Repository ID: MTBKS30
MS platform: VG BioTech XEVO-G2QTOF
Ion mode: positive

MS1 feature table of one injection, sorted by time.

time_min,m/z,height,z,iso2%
3.53,669.240,5.7e2,-,-
3.53,425.155,4.5e2,-,-
3.54,325.110,9.7e2,-,-
3.54,668.259,5.8e2,-,-
3.54,463.156,1.4e3,-,-
3.54,645.145,1.0e3,-,-
3.54,273.072,5.2e2,-,-
3.54,463.162,1.1e3,-,-
3.54,163.059,4.5e2,-,-
3.54,355.104,8.6e2,-,-
3.54,627.162,7.7e2,-,-
3.55,249.149,4.7e2,-,-
3.55,371.143,5.6e2,-,-
3.55,237.187,1.0e3,-,-
3.55,627.181,7.9e2,-,-
3.55,227.166,5.3e2,-,-
3.56,595.175,1.1e3,-,-
3.56,251.138,7.1e2,-,-
3.56,198.121,6.6e2,-,-
3.56,179.110,4.9e2,-,-
3.56,347.121,4.4e2,-,-
3.56,360.178,5.0e2,1,-
3.57,611.164,4.5e2,-,-
3.57,216.123,4.8e2,-,-
3.57,173.132,9.9e2,-,-
3.57,164.041,7.5e2,-,-
3.57,293.102,9.0e2,-,-
3.57,251.141,5.6e2,-,-
3.57,223.135,4.4e2,-,-
3.58,330.133,1.1e3,-,-
3.58,709.196,5.6e2,-,-
3.58,181.049,5.3e2,-,-
3.58,627.146,4.7e2,-,-
3.58,636.243,7.9e2,1,-
3.58,337.089,1.3e3,-,-
3.59,369.116,7.5e2,-,-
3.59,465.168,4.5e2,-,-
3.59,625.178,8.6e2,-,-
3.59,355.112,4.3e2,-,-
3.59,330.109,7.5e2,-,-
3.59,504.264,6.0e2,-,-
3.60,209.117,5.6e2,-,-
3.60,781.229,4.3e2,1,-
3.60,549.161,5.1e2,-,-
3.60,147.115,4.3e2,-,-
3.60,636.249,6.9e2,-,-
3.60,781.239,5.0e2,1,-
3.60,219.098,4.7e2,-,-
3.60,666.222,4.6e2,1,-
3.60,355.097,6.8e2,-,-
3.60,266.111,6.2e2,-,-
3.60,525.195,6.3e2,1,-
3.60,383.143,5.9e2,-,-
3.60,504.253,4.7e2,-,-
3.60,624.287,4.7e2,-,-
3.60,470.225,4.5e2,1,-
3.60,369.124,9.2e2,-,-
3.60,225.150,8.6e2,-,-
3.60,173.059,6.8e2,-,-
3.60,760.304,5.4e2,-,-
3.60,371.209,4.6e2,-,-
3.61,419.167,9.6e2,-,-
3.61,330.110,8.1e2,1,-
3.61,251.137,5.5e2,-,-
3.61,551.766,5.2e2,-,-
3.61,549.258,4.6e2,-,-
3.61,235.095,1.1e3,-,-
3.61,781.226,7.4e2,1,-
3.61,217.084,5.6e2,-,-
3.61,173.063,5.5e2,-,-
3.62,402.148,5.3e2,-,-
3.62,606.272,9.7e2,-,-
3.62,725.254,4.8e2,1,-
3.62,133.101,5.5e2,-,-
3.62,241.162,5.1e2,-,-
3.63,191.142,1.3e3,-,-
3.63,355.105,7.2e2,-,-
3.63,158.001,5.1e2,-,-
3.63,155.106,5.7e2,-,-
3.63,173.059,4.9e2,-,-
3.64,383.138,5.6e2,-,-
3.64,223.132,5.3e2,-,-
3.64,251.140,5.2e2,-,-
3.64,668.235,7.1e2,-,-
3.64,251.145,5.5e2,-,-
3.64,933.248,4.7e2,-,-
3.65,688.265,4.9e2,-,-
3.67,624.281,1.3e3,-,-
3.67,934.248,4.5e2,-,-
3.67,637.237,6.5e2,-,-
3.67,933.232,6.1e2,-,-
3.67,449.107,6.3e2,-,-
3.67,588.261,5.1e2,-,-
3.67,391.078,1.3e3,1,24
3.67,649.215,4.8e2,-,-
3.68,688.252,5.3e2,-,-
3.68,189.129,4.3e2,-,-
3.68,307.128,7.4e2,-,-
3.68,289.084,6.4e2,-,-
3.68,451.122,5.5e2,-,-
3.68,667.209,8.5e2,-,-
3.68,251.137,5.8e2,-,-
3.68,158.961,8.8e2,-,-
3.68,387.201,8.0e2,-,-
3.69,625.154,9.6e2,-,-
3.69,387.192,6.0e2,-,-
3.69,123.115,5.6e2,-,-
3.69,678.238,5.6e2,-,-
3.69,465.101,6.2e2,1,-
3.69,181.122,5.6e2,-,-
3.69,209.157,5.8e2,-,-
3.69,624.280,1.2e3,1,-
3.70,293.100,5.7e2,-,-
3.70,624.291,1.2e3,-,-
3.70,220.155,6.4e2,-,-
3.70,451.127,4.8e2,-,-
3.70,220.150,9.3e2,-,-
3.70,183.137,7.8e2,-,-
3.70,293.103,6.2e2,-,-
3.71,625.168,7.6e2,1,-
3.71,208.141,4.8e2,-,-
3.71,519.191,4.9e2,-,-
3.72,492.195,6.1e2,-,-
3.72,933.233,4.5e2,-,-
3.72,189.127,1.4e3,1,-
3.72,387.199,1.2e3,1,-
3.72,515.227,4.9e2,-,-
3.72,434.197,4.8e2,-,-
3.72,202.122,1.1e3,-,-
3.72,425.154,1.0e3,-,-
3.72,432.261,6.9e2,-,-
3.72,147.118,4.9e2,-,-
3.72,932.219,5.0e2,-,-
3.73,492.185,7.0e2,-,-
3.73,251.138,5.6e2,-,-
3.73,537.207,5.1e2,-,-
3.73,432.248,4.7e2,-,-
3.73,243.174,4.6e2,-,-
3.73,705.244,5.9e2,-,-
3.73,147.114,4.7e2,-,-
3.73,209.121,4.6e2,-,-
3.73,917.275,6.3e2,-,-
3.73,240.161,5.6e2,-,-
3.73,932.261,5.1e2,-,-
3.73,158.002,4.4e2,-,-
3.73,425.159,8.7e2,-,-
3.73,918.248,7.8e2,-,-
3.73,492.194,5.8e2,-,-
3.73,391.077,8.0e2,-,-
3.73,163.110,4.5e2,-,-
3.74,933.254,7.8e2,-,-
3.74,624.272,7.1e2,1,-
3.74,177.126,4.9e2,-,-
3.74,705.215,4.7e2,-,-
3.74,373.069,4.4e2,-,-
3.74,917.248,1.3e3,-,-
3.74,225.148,8.0e2,-,-
3.74,624.290,6.6e2,1,-
3.74,622.263,6.2e2,-,-
3.74,223.134,7.6e2,-,-
3.75,852.276,4.3e2,-,-
3.75,209.153,9.7e2,-,-
3.75,195.138,8.5e2,-,-
3.75,705.234,1.1e3,-,-
3.75,549.248,8.8e2,-,-
3.75,209.115,5.5e2,-,-
3.75,213.076,9.1e2,-,-
3.75,630.197,5.9e2,-,-
3.75,251.141,4.8e2,-,-
3.75,917.236,8.9e2,-,-
3.76,624.279,7.4e2,-,-
3.76,933.281,4.4e2,1,-
3.76,549.264,5.5e2,-,-
3.76,191.142,7.1e2,-,-
3.76,465.103,1.0e3,-,-
3.76,259.085,8.3e2,-,-
3.77,449.111,7.9e2,1,-
3.77,613.172,6.9e2,-,-
3.77,636.246,6.7e2,-,-
3.77,638.251,4.3e2,1,-
3.77,440.256,1.2e3,-,-
3.77,933.266,7.6e2,-,-
3.77,517.134,7.4e2,-,-
3.77,401.163,5.7e2,-,-
3.77,435.145,5.7e2,-,-
3.77,448.103,1.1e3,-,-
3.77,413.226,7.8e2,-,-
3.77,636.251,7.7e2,-,-
3.77,417.151,7.0e2,-,-
3.77,549.257,6.3e2,-,-
3.77,417.169,6.3e2,-,-
3.77,355.101,5.9e2,-,-
3.77,474.253,5.5e2,-,-
3.77,145.049,1.0e3,-,-
3.77,463.157,6.2e2,-,-
3.77,619.247,6.1e2,-,-
3.77,210.149,4.5e2,-,-
3.77,395.185,4.3e2,-,-
3.77,127.038,7.8e2,-,-
3.77,440.237,7.4e2,-,-
3.78,265.091,7.5e2,-,-
3.78,435.154,6.2e2,-,-
3.78,133.049,6.0e2,-,-
3.78,189.131,5.5e2,-,-
3.78,259.082,1.2e3,-,-
3.78,916.268,1.0e3,-,-
3.78,427.149,5.6e2,1,-
3.78,527.231,4.5e2,-,-
3.78,263.148,1.2e3,-,-
3.78,395.191,8.5e2,-,-
3.78,97.028,7.6e2,-,-
3.78,417.162,7.4e2,-,-
3.78,619.241,5.9e2,2,-
3.78,127.041,5.1e2,-,-
3.78,527.238,4.5e2,-,-
3.79,427.142,6.6e2,-,-
3.79,624.284,5.9e2,-,-
3.79,917.243,4.5e2,-,-
3.79,223.059,4.5e2,-,-
3.79,179.071,9.2e2,-,-
3.79,339.104,6.8e2,1,-
3.79,576.271,1.2e3,-,-
3.79,296.104,6.4e2,-,-
3.79,197.080,5.0e2,-,-
3.79,217.074,4.3e2,-,-
3.79,163.059,7.3e2,-,-
3.79,133.049,5.3e2,-,-
3.79,241.072,4.6e2,-,-
3.80,197.082,9.0e2,-,-
3.80,590.193,5.8e2,1,-
3.80,115.038,4.6e2,-,-
3.80,933.255,4.3e2,-,-
3.80,148.046,5.1e2,-,-
3.80,434.152,6.3e2,-,-
3.81,582.328,7.7e2,-,-
3.81,175.148,5.1e2,-,-
3.81,251.134,4.9e2,-,-
3.81,207.065,1.3e3,-,-
3.81,440.253,6.7e2,-,-
3.81,135.117,6.4e2,-,-
3.81,107.086,5.2e2,-,-
3.81,401.160,4.5e2,-,-
3.81,226.170,1.3e3,-,-
3.81,482.186,8.7e2,-,-
3.81,177.053,6.6e2,-,-
3.81,636.252,5.4e2,-,-
3.81,417.167,5.2e2,-,-
3.81,355.101,5.1e2,-,-
3.81,153.128,5.1e2,-,-
3.81,314.137,4.5e2,-,-
3.81,638.260,4.3e2,-,-
3.82,137.096,1.1e3,-,-
3.82,576.257,4.9e2,-,-
3.82,369.117,4.7e2,-,-
3.82,369.121,5.7e2,-,-
3.82,433.145,1.2e3,-,-
3.82,517.130,4.5e2,-,-
3.82,684.260,6.2e2,-,-
3.82,360.170,4.8e2,-,-
3.83,425.154,5.9e2,-,-
3.83,654.255,5.6e2,-,-
3.83,684.271,7.1e2,-,-
3.83,679.225,4.8e2,-,-
3.83,482.187,7.7e2,-,-
3.83,151.112,1.2e3,-,-
3.83,1035.435,5.2e2,-,-
3.83,193.158,5.1e2,-,-
3.84,251.139,5.8e2,-,-
3.84,1006.382,5.8e2,-,-
3.84,678.223,1.0e3,-,-
3.84,1006.358,8.9e2,-,-
3.84,1043.396,9.0e2,1,-
3.85,285.132,7.0e2,-,-
3.85,535.264,6.1e2,-,-
3.85,446.185,7.6e2,-,-
3.85,571.220,5.7e2,-,-
3.85,432.260,4.4e2,-,-
3.85,684.262,8.1e2,-,-
3.85,836.291,6.8e2,1,25
3.85,665.209,5.1e2,-,-
3.85,666.219,8.0e2,-,-
3.86,446.177,8.1e2,-,-
3.86,685.270,4.4e2,-,-
3.86,664.193,7.1e2,-,-
3.86,632.192,4.4e2,-,-
3.86,369.190,8.1e2,-,-
3.86,1043.420,4.9e2,-,-
3.86,371.148,4.6e2,-,-
3.86,534.254,1.0e3,-,-
3.86,836.271,5.6e2,-,-
3.86,446.189,4.8e2,-,-
3.86,425.158,1.4e3,-,-
3.87,387.198,1.4e3,-,-
3.87,594.282,9.3e2,-,-
3.87,980.407,5.9e2,1,-
3.87,1112.424,5.5e2,-,-
3.87,649.156,4.7e2,-,-
3.87,1093.398,6.6e2,1,-
3.87,1113.443,5.2e2,-,-
3.87,1093.362,5.5e2,-,-
3.87,533.204,4.9e2,-,-
3.88,1296.409,1.3e3,-,-
3.88,652.208,1.1e3,-,-
3.88,1181.470,9.2e2,-,-
3.88,1112.447,8.7e2,-,-
3.88,980.384,6.9e2,-,-
3.88,631.186,5.3e2,-,-
3.88,1181.436,4.8e2,-,-
3.88,1037.378,4.3e2,-,-
3.88,1114.441,6.6e2,-,-
3.88,1093.383,5.3e2,-,-
3.88,777.260,5.1e2,-,-
3.89,425.163,9.0e2,-,-
3.89,1360.487,4.5e2,-,-
3.89,1297.438,8.9e2,1,-
3.89,1112.432,4.8e2,-,-
3.89,1043.386,5.5e2,-,-
3.89,425.157,7.0e2,1,-
3.89,652.233,6.2e2,-,-
3.89,1002.293,4.6e2,-,-
3.89,1297.415,9.5e2,-,-
3.89,649.152,7.4e2,-,-
3.89,1074.422,4.6e2,-,-
3.90,578.207,4.6e2,-,-
3.90,387.197,6.6e2,-,-
3.90,177.053,9.3e2,-,-
3.90,1044.389,5.6e2,1,-
3.90,1298.410,4.5e2,-,-
3.90,662.231,4.5e2,-,-
3.90,1258.359,1.0e3,-,-
3.90,622.265,4.4e2,-,-
3.91,1297.401,4.4e2,-,-
3.91,682.209,4.6e2,-,-
3.91,1018.316,4.3e2,-,-
3.91,1274.386,4.3e2,-,-
3.91,182.081,5.8e2,-,-
3.91,1259.369,6.1e2,-,-
3.91,578.197,4.8e2,-,-
3.92,1016.317,1.2e3,1,-
3.92,968.352,7.7e2,1,-
3.92,606.275,6.6e2,-,-
3.92,225.168,6.4e2,-,-
3.92,952.374,5.0e2,-,-
3.92,595.285,4.3e2,-,-
3.92,662.245,1.1e3,-,-
3.92,625.288,1.1e3,1,11
3.92,207.132,5.9e2,-,-
3.92,594.296,5.0e2,-,-
3.93,588.264,1.1e3,1,-
3.93,594.281,9.5e2,-,-
3.93,429.162,7.9e2,-,-
3.93,766.312,6.2e2,-,-
3.93,465.103,1.3e3,-,-
3.93,1181.471,9.7e2,-,-
3.93,606.267,6.3e2,-,-
3.93,521.247,4.8e2,-,-
3.93,612.162,1.2e3,-,-
3.93,316.144,9.1e2,-,-
3.93,766.323,5.5e2,1,-
3.93,251.136,4.7e2,-,-
3.93,651.210,1.2e3,1,-
3.93,952.370,6.4e2,-,-
3.93,606.287,5.2e2,-,-
3.94,627.174,1.0e3,-,-
3.94,521.251,5.3e2,-,-
3.94,766.312,6.8e2,-,-
3.94,578.321,4.8e2,-,-
3.95,483.205,1.2e3,-,-
3.95,1124.385,6.1e2,-,-
3.95,951.373,1.3e3,-,-
3.95,511.196,6.0e2,-,-
3.95,588.275,5.8e2,-,-
3.95,134.103,5.0e2,-,-
3.95,429.161,4.6e2,-,-
3.95,951.389,7.1e2,-,-
3.95,459.207,6.4e2,-,-
3.95,768.318,5.5e2,-,-
3.95,158.004,5.0e2,-,-
3.95,369.116,4.5e2,-,-
3.96,163.134,9.6e2,-,-
3.96,571.216,6.9e2,-,-
3.96,370.242,6.2e2,-,-
3.96,137.096,1.4e3,-,-
3.96,223.132,8.2e2,-,-
3.96,149.132,6.1e2,-,-
3.96,459.210,7.3e2,-,-
3.96,622.264,6.9e2,-,-
3.96,577.273,6.4e2,1,-
3.96,768.328,6.0e2,-,-
3.97,477.185,1.2e3,-,-
3.97,594.281,6.1e2,-,-
3.97,583.322,1.1e3,-,-
3.97,253.144,4.7e2,-,-
3.98,158.961,8.3e2,-,-
3.98,413.213,6.4e2,-,-
3.98,544.159,1.1e3,-,-
3.98,664.202,6.7e2,-,-
3.98,549.256,4.7e2,-,-
3.98,666.217,5.6e2,-,-
3.99,506.192,5.4e2,-,-
